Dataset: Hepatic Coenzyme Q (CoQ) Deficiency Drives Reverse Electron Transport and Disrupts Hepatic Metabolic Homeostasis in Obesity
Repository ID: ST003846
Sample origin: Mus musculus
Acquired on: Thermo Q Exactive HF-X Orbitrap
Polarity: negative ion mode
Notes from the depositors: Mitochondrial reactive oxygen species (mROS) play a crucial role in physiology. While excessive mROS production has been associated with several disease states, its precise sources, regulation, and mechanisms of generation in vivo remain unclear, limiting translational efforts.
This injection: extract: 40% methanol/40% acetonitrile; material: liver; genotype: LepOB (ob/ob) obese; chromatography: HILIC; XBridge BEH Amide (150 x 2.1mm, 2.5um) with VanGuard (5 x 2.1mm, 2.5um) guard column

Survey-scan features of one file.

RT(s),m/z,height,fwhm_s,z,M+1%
384,180.924,1.3e5,22,-,-
384,155.874,1.3e5,26,-,-
384,143.916,1.2e5,12,-,-
384,116.918,9.4e4,22,-,-
384,145.014,7.7e4,7,-,-
384,99.926,6.4e4,13,-,-
384,116.900,6.2e4,8,-,-
384,178.816,6.1e4,23,-,-
384,182.922,5.7e4,22,-,-
384,157.873,4.9e4,23,-,-
384,116.899,4.5e4,8,-,-
384,273.886,4.4e4,16,-,-
384,139.916,3.6e4,8,-,-
384,161.885,3.6e4,12,-,-
384,144.006,3.3e4,5,-,-
384,204.019,2.5e4,7,-,-
384,286.022,2.3e4,9,-,-
384,140.957,2.3e4,8,-,-
384,143.071,2.2e4,79,-,-
384,164.929,2.1e4,13,-,-
384,217.061,2.1e4,39,-,-
384,135.929,2.1e4,107,-,-
384,258.806,1.9e4,15,-,-
384,163.908,1.6e4,15,-,-
384,144.916,1.4e4,33,-,-
385,146.082,1.5e5,7,-,-
385,191.020,1.2e5,13,-,-
385,147.030,8.7e4,13,-,-
385,87.009,6.3e4,13,-,-
385,144.078,4.0e4,7,-,-
385,279.233,2.7e4,107,-,-
385,254.811,2.6e4,17,-,-
385,368.025,2.2e4,7,-,-
385,102.056,2.2e4,8,-,-
385,111.009,1.5e4,15,-,-
385,344.958,1.3e4,47,-,-
387,302.122,2.7e4,7,-,-
387,183.028,2.5e4,7,-,-
387,180.814,1.4e4,13,-,-
387,134.809,1.2e4,9,-,-
388,225.796,1.2e5,28,-,-
388,103.957,1.1e5,7,-,-
388,238.757,6.3e4,17,-,-
388,132.067,3.4e4,13,-,-
388,330.663,2.2e4,17,-,-
388,216.946,1.8e4,31,-,-
388,180.813,1.7e4,22,-,-
390,332.660,2.4e4,15,-,-
390,146.966,2.4e4,13,-,-
390,414.985,1.5e4,19,-,-
390,327.047,1.5e4,7,-,-
390,255.771,1.2e4,17,-,-
390,134.923,1.2e4,15,-,-
391,116.973,4.2e4,19,-,-
391,227.794,2.9e4,26,-,-
392,121.030,1.4e5,25,-,-
392,235.974,9.1e4,112,-,-
392,374.992,7.0e4,20,-,-
392,486.974,2.8e4,25,-,-
392,254.961,2.1e4,19,-,-
392,224.804,2.1e4,98,-,-
392,332.982,1.6e4,16,-,-
392,340.995,1.5e4,17,-,-
392,302.948,1.5e4,45,-,-
393,176.818,4.8e4,26,-,-
393,421.002,4.7e4,36,-,-
393,180.943,4.3e4,17,-,-
393,198.075,2.9e4,7,-,-
393,216.924,2.5e4,30,-,-
393,127.051,2.4e4,7,-,-
393,114.934,2.2e4,37,-,-
393,159.870,2.2e4,23,-,-
393,157.871,2.0e4,26,-,-
393,498.984,1.9e4,9,-,-
393,253.773,1.7e4,17,-,-
393,253.218,1.5e4,23,-,-
393,396.983,1.3e4,16,-,-
393,218.922,1.2e4,19,-,-
393,118.970,1.2e4,18,-,-
395,130.051,8.5e4,13,-,-
395,456.996,2.0e4,23,-,-
396,212.054,1.8e4,13,-,-
399,256.996,1.1e5,49,-,-
399,338.999,8.8e4,26,-,-
399,322.968,7.4e4,26,-,-
399,362.960,4.8e4,44,-,-
399,181.917,4.7e4,28,-,-
399,404.971,4.4e4,26,-,-
399,182.922,3.5e4,10,-,-
399,444.963,3.1e4,26,-,-
399,236.953,2.6e4,28,-,-
399,262.955,2.0e4,37,-,-
399,510.935,1.8e4,27,-,-
399,337.078,1.6e4,6,-,-
399,226.802,1.4e4,32,-,-
399,438.946,1.3e4,20,-,-
400,193.036,5.9e4,10,-,-
400,117.929,4.9e4,40,-,-
400,144.976,3.0e4,28,-,-
402,115.004,1.1e5,7,-,-
402,179.940,1.2e4,22,-,-
403,166.018,3.5e4,7,-,-
405,143.916,9.8e4,24,-,-
405,195.906,3.8e4,25,-,-
405,173.093,3.2e4,7,-,-
405,272.883,1.4e4,20,-,-
405,212.835,1.4e4,30,-,-
405,100.010,1.3e4,56,-,-
405,192.912,1.3e4,40,-,-
406,90.971,6.2e4,30,-,-
406,468.924,1.5e4,39,-,-
406,214.985,1.4e4,35,-,-
408,280.029,2.8e4,18,-,-
408,182.013,2.0e4,26,-,-
408,526.966,1.6e4,24,-,-
408,105.019,1.5e4,10,-,-
408,148.907,1.4e4,10,-,-
408,195.093,1.3e4,17,3,59
409,217.033,1.3e5,11,1,8
409,277.054,1.0e5,9,-,-
409,277.974,7.2e4,9,-,-
409,413.091,6.6e4,7,-,-
409,299.036,4.4e4,9,-,-
409,359.057,2.7e4,9,-,-
409,316.994,1.8e4,14,-,-
409,375.022,1.5e4,6,-,-
409,321.018,1.5e4,10,-,-
409,293.019,1.3e4,6,-,-
409,126.905,1.2e4,20,-,-
410,177.041,1.5e5,13,1,6
410,87.045,9.8e4,40,-,-
410,294.947,9.1e4,13,-,-
410,194.379,2.2e4,10,-,-
410,195.727,2.0e4,12,-,-
410,196.902,2.0e4,11,-,-
410,369.016,1.9e4,10,-,-
410,565.137,1.8e4,7,-,-
410,450.066,1.8e4,5,-,-
410,448.989,1.6e4,13,-,-
410,352.856,1.4e4,8,-,-
410,274.879,1.3e4,14,-,-
410,353.040,1.3e4,17,-,-
412,292.950,1.5e5,14,-,-
412,450.985,1.2e5,10,1,15
412,483.133,9.6e4,7,1,20
412,166.018,9.0e4,5,-,-
412,423.112,6.9e4,8,-,-
412,368.063,6.1e4,13,-,-
412,404.105,4.2e4,7,-,-
412,373.008,4.0e4,13,-,-
412,505.116,3.7e4,5,-,-
412,308.042,3.3e4,7,-,-
412,276.875,3.0e4,10,-,-
412,445.094,2.8e4,5,-,-
412,363.091,2.4e4,5,-,-
412,296.945,2.3e4,14,-,-
412,159.030,2.3e4,7,-,-
412,157.051,2.0e4,33,-,-
412,200.893,1.8e4,12,-,-
412,390.046,1.7e4,10,-,-
412,135.971,1.7e4,143,-,-
412,467.076,1.6e4,5,-,-
412,171.067,1.5e4,28,-,-
412,188.000,1.5e4,10,-,-
412,527.097,1.5e4,7,-,-
412,375.004,1.3e4,8,-,-
412,432.974,1.3e4,8,-,-
413,117.019,9.5e4,16,-,-
413,372.865,1.4e4,18,-,-
415,187.098,1.1e5,10,-,-
415,301.908,1.7e4,23,-,-
415,190.004,1.4e4,7,-,-
416,220.945,2.8e4,45,-,-
416,232.014,2.7e4,8,-,-
416,171.039,2.6e4,7,-,-
416,114.017,2.4e4,7,-,-
416,171.924,2.1e4,7,-,-
416,158.007,1.4e4,9,-,-
416,180.813,1.3e4,18,-,-
418,158.993,1.3e5,73,-,-
418,165.020,8.3e4,16,-,-
418,145.051,4.9e4,34,-,-
418,312.898,3.5e4,26,-,-
418,216.796,2.8e4,20,-,-
418,134.046,2.4e4,15,-,-
418,434.949,2.2e4,16,-,-
418,474.941,1.5e4,47,-,-
418,326.909,1.5e4,40,-,-
418,119.062,1.4e4,48,-,-
419,145.062,3.3e4,6,-,-
419,134.895,1.2e4,11,-,-
420,114.902,1.5e5,12,-,-
420,193.036,1.4e5,12,1,6
420,286.974,9.1e4,49,-,-
420,310.935,7.3e4,33,-,-
420,215.950,3.1e4,11,-,-
420,264.926,2.2e4,19,-,-
420,222.036,1.8e4,12,-,-
420,217.948,1.5e4,6,-,-
420,261.913,1.4e4,22,-,-
420,261.952,1.2e4,27,-,-
421,179.945,1.5e5,55,-,-
421,156.943,1.5e5,22,-,-
421,158.939,1.4e5,48,-,-
421,177.949,1.3e5,24,-,-
421,376.856,9.8e4,23,1,20
421,242.904,9.7e4,21,-,-
421,298.879,9.2e4,22,-,-
421,78.966,9.2e4,15,-,-
421,181.940,8.4e4,16,-,-
421,260.914,8.4e4,21,-,-
421,200.054,8.0e4,15,-,-
421,260.953,7.6e4,24,-,-
421,380.847,7.0e4,16,1,32
421,300.874,5.9e4,19,-,-
421,182.938,5.6e4,37,-,-
421,296.883,5.5e4,22,-,-
421,232.925,5.2e4,19,-,-
421,181.917,3.2e4,9,-,-
421,262.948,3.0e4,25,-,-
421,294.887,2.4e4,23,-,-
421,97.976,2.3e4,88,-,-
421,258.957,2.1e4,26,-,-
421,452.893,2.0e4,15,-,-
421,202.982,1.9e4,29,-,-
421,202.034,1.8e4,14,-,-
421,131.046,1.6e4,14,-,-
421,402.888,1.6e4,16,-,-
421,243.903,1.5e4,19,-,-
421,259.091,1.4e4,9,-,-
421,442.810,1.3e4,14,-,-
423,235.920,4.8e4,24,-,-
423,262.910,4.2e4,18,-,-
423,374.860,4.1e4,23,1,31
423,224.024,2.5e4,15,-,-
423,175.953,2.3e4,23,-,-
423,518.792,1.3e4,12,-,-
423,460.821,1.3e4,14,-,-
424,294.942,1.4e5,23,-,-
424,270.943,1.3e5,35,-,-
424,162.960,1.0e5,30,-,-
424,258.918,9.8e4,21,-,-
424,337.078,7.7e4,6,-,-
424,314.894,6.2e4,24,-,-
424,352.946,5.2e4,47,-,-
424,240.964,4.8e4,39,-,-
424,322.877,4.5e4,21,-,-
424,256.922,3.9e4,16,-,-
424,376.907,3.6e4,16,-,-
424,160.934,3.5e4,22,-,-
424,392.938,3.5e4,15,-,-
424,179.056,3.2e4,8,-,-
424,428.932,2.6e4,18,-,-
424,158.044,2.6e4,15,-,-
424,317.922,2.6e4,24,-,-
424,295.941,2.5e4,22,-,-
424,334.896,2.4e4,30,-,-
424,178.980,2.4e4,20,-,-
424,299.878,2.2e4,19,-,-
424,286.917,2.2e4,40,-,-
424,458.910,1.9e4,29,-,-
424,340.926,1.8e4,23,-,-
424,224.948,1.8e4,44,-,-
424,259.918,1.7e4,25,-,-
424,254.927,1.7e4,26,-,-
424,172.019,1.6e4,5,-,-
424,299.933,1.6e4,22,-,-
424,282.954,1.6e4,18,-,-
424,206.950,1.6e4,9,-,-
424,192.879,1.5e4,15,-,-
424,400.893,1.3e4,11,-,-
424,458.825,1.2e4,12,-,-
425,237.916,1.3e5,26,-,-
425,298.933,1.2e5,23,-,-
425,241.907,1.0e5,22,1,6
425,228.932,9.5e4,30,-,-
425,294.904,4.3e4,20,-,-
425,346.929,4.1e4,41,-,-
425,297.937,4.1e4,23,-,-
425,317.889,3.8e4,22,-,-
425,342.921,1.8e4,18,-,-
425,440.814,1.7e4,16,-,-
425,520.788,1.7e4,8,-,-
425,410.882,1.4e4,12,-,-
425,438.819,1.4e4,18,-,-
425,292.946,1.4e4,18,-,-
425,300.930,1.3e4,14,-,-
427,145.014,8.9e4,17,-,-
427,100.986,6.9e4,33,-,-
427,144.976,3.3e4,18,-,-
428,188.940,9.4e4,32,-,-
428,280.957,4.7e4,35,-,-
428,101.025,4.1e4,19,-,-
428,198.954,2.2e4,28,-,-
428,416.899,1.6e4,16,-,-
428,299.912,1.2e4,23,-,-
430,181.940,7.2e4,17,-,-
430,253.057,7.2e4,17,-,-
430,431.587,3.2e4,8,-,-
430,140.986,2.7e4,12,-,-
430,315.893,1.6e4,20,-,-
430,157.943,1.6e4,26,-,-
430,334.658,1.2e4,25,-,-
431,173.082,2.0e4,25,-,-
431,189.088,1.5e4,5,-,-
432,309.068,6.3e4,17,-,-
432,497.129,1.5e4,6,-,-
434,382.985,1.3e5,12,1,11
434,101.072,1.1e5,10,-,-
434,203.835,1.1e5,61,-,-
434,395.116,8.5e4,13,-,-
434,380.990,7.7e4,13,-,-
434,503.146,7.1e4,12,-,-
434,109.041,5.7e4,15,-,-
434,475.147,5.0e4,6,-,-
434,389.099,4.9e4,10,-,-
434,206.984,4.9e4,15,-,-
434,329.087,4.7e4,9,-,-
434,325.014,4.5e4,12,-,-
434,181.917,4.4e4,8,-,-
434,363.102,4.3e4,17,-,-
434,153.933,4.3e4,10,-,-
434,201.020,4.1e4,18,-,-
434,107.025,4.1e4,12,-,-
434,563.167,4.0e4,10,-,-
434,817.268,3.9e4,6,-,-
434,400.996,3.8e4,13,-,-
434,84.046,3.4e4,13,-,-
434,643.198,3.4e4,6,-,-
434,471.102,3.1e4,13,-,-
434,203.854,2.8e4,88,-,-
434,355.051,2.7e4,7,-,-
434,144.631,2.7e4,10,-,-
434,182.940,2.5e4,17,-,-
434,243.039,2.5e4,12,-,-
434,145.495,2.5e4,10,-,-
434,671.197,2.4e4,7,-,-
434,399.000,2.3e4,13,-,-
434,811.251,2.1e4,5,-,-
434,97.041,2.0e4,14,-,-
434,497.138,1.8e4,7,-,-
434,261.003,1.8e4,10,-,-
434,123.969,1.8e4,20,-,-
434,243.976,1.7e4,10,-,-
434,326.018,1.7e4,9,-,-
434,585.149,1.7e4,12,-,-
434,731.220,1.6e4,6,-,-
434,498.114,1.6e4,6,-,-
434,115.921,1.5e4,9,-,-
434,351.060,1.5e4,12,-,-
434,304.055,1.4e4,10,-,-
434,175.061,1.3e4,16,-,-
434,164.929,1.3e4,34,-,-
434,243.964,1.2e4,14,-,-
435,125.036,1.1e5,12,-,-
435,649.216,1.0e5,9,1,28
435,205.833,1.0e5,60,-,-
435,353.053,4.2e4,10,-,-
435,314.110,2.6e4,9,-,-
435,98.025,2.3e4,13,-,-
435,155.932,2.0e4,9,-,-
435,412.066,1.9e4,9,-,-
435,142.999,1.7e4,29,-,-
435,320.026,1.3e4,15,-,-
436,145.094,1.4e5,13,-,-
436,145.125,6.1e4,6,-,-
436,214.049,3.2e4,6,-,-
436,411.081,2.1e4,14,-,-
436,208.982,1.8e4,12,-,-
436,247.007,1.5e4,15,-,-
436,144.822,1.4e4,7,-,-
437,303.051,1.3e5,14,-,-
437,145.157,5.0e4,12,-,-
437,229.026,2.5e4,10,-,-
437,329.078,2.2e4,12,-,-
437,137.918,1.7e4,13,-,-
437,324.018,1.6e4,14,-,-
437,308.099,1.6e4,13,-,-
437,147.062,1.4e4,12,-,-
439,145.031,1.3e5,10,-,-
439,145.093,7.8e4,10,-,-
439,144.966,6.8e4,12,-,-
439,229.044,5.7e4,19,-,-
439,321.023,4.9e4,15,-,-
439,149.109,4.8e4,89,-,-
439,273.886,4.3e4,30,-,-
439,487.178,3.7e4,10,1,30
439,99.045,3.4e4,6,-,-
439,140.987,3.0e4,19,-,-
439,477.119,2.4e4,13,-,-
439,145.159,2.2e4,10,-,-
439,525.128,2.0e4,12,-,-
439,142.979,1.9e4,36,-,-
439,433.063,1.8e4,14,-,-
439,173.009,1.4e4,27,-,-
439,173.046,1.2e4,33,-,-
440,319.027,1.5e5,15,-,-
440,129.019,1.1e5,15,-,-
440,179.919,1.0e5,111,-,-
440,273.008,9.1e4,18,-,-
